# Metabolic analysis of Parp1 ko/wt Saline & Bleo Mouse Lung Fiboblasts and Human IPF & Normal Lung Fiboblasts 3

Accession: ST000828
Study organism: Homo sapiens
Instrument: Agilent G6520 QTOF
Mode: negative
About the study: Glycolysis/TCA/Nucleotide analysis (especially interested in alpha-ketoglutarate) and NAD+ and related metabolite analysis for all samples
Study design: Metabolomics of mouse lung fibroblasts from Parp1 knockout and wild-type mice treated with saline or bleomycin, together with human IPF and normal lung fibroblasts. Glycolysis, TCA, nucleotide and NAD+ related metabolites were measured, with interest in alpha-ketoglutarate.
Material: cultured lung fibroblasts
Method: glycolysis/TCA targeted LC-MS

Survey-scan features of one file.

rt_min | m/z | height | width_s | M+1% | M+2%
30.75 | 715.969 | 8.8e2 | 29 | - | -
30.75 | 262.065 | 8.4e2 | 7 | - | -
30.75 | 305.247 | 8.2e2 | 32 | - | -
30.75 | 345.088 | 7.4e2 | 12 | - | -
30.75 | 882.995 | 7.3e2 | 49 | - | -
30.75 | 606.998 | 6.1e2 | 10 | - | -
30.76 | 177.037 | 6.3e2 | 6 | - | -
30.78 | 250.038 | 6.0e2 | 32 | - | -
30.78 | 132.996 | 5.9e2 | 9 | - | -
30.80 | 423.091 | 6.9e2 | 14 | - | -
30.81 | 299.002 | 1.0e3 | 47 | - | -
30.81 | 209.931 | 7.7e2 | 24 | - | -
30.85 | 209.934 | 7.0e2 | 13 | - | -
30.86 | 248.042 | 1.4e3 | 15 | - | -
30.86 | 325.181 | 6.4e2 | 20 | - | -
30.90 | 435.082 | 8.3e2 | 28 | - | -
30.90 | 136.934 | 8.2e2 | 11 | - | -
30.90 | 417.070 | 7.5e2 | 17 | - | -
30.91 | 136.889 | 7.4e2 | 11 | - | -
30.91 | 225.075 | 6.2e2 | 14 | - | -
30.93 | 171.137 | 1.7e3 | 26 | - | -
30.93 | 121.034 | 1.1e3 | 50 | - | -
30.93 | 968.996 | 7.2e2 | 14 | - | -
30.96 | 177.041 | 7.9e2 | 19 | - | -
30.96 | 271.155 | 7.5e2 | 27 | - | -
30.98 | 305.016 | 7.7e2 | 14 | - | -
31.00 | 330.917 | 1.0e3 | 50 | - | -
31.03 | 312.904 | 8.4e2 | 26 | - | -
31.03 | 155.000 | 5.8e2 | 9 | - | -
31.05 | 481.959 | 8.0e2 | 10 | - | -
31.05 | 387.018 | 6.9e2 | 33 | - | -
31.05 | 201.040 | 6.7e2 | 7 | - | -
31.05 | 1006.968 | 6.2e2 | 28 | - | -
31.05 | 984.998 | 6.2e2 | 9 | - | -
31.06 | 194.906 | 1.6e3 | 18 | - | -
31.06 | 263.051 | 1.1e3 | 34 | - | -
31.06 | 715.973 | 8.9e2 | 27 | - | -
31.06 | 785.977 | 6.7e2 | 5 | - | -
31.06 | 199.170 | 6.4e2 | 35 | - | -
31.06 | 725.519 | 6.2e2 | 18 | - | -
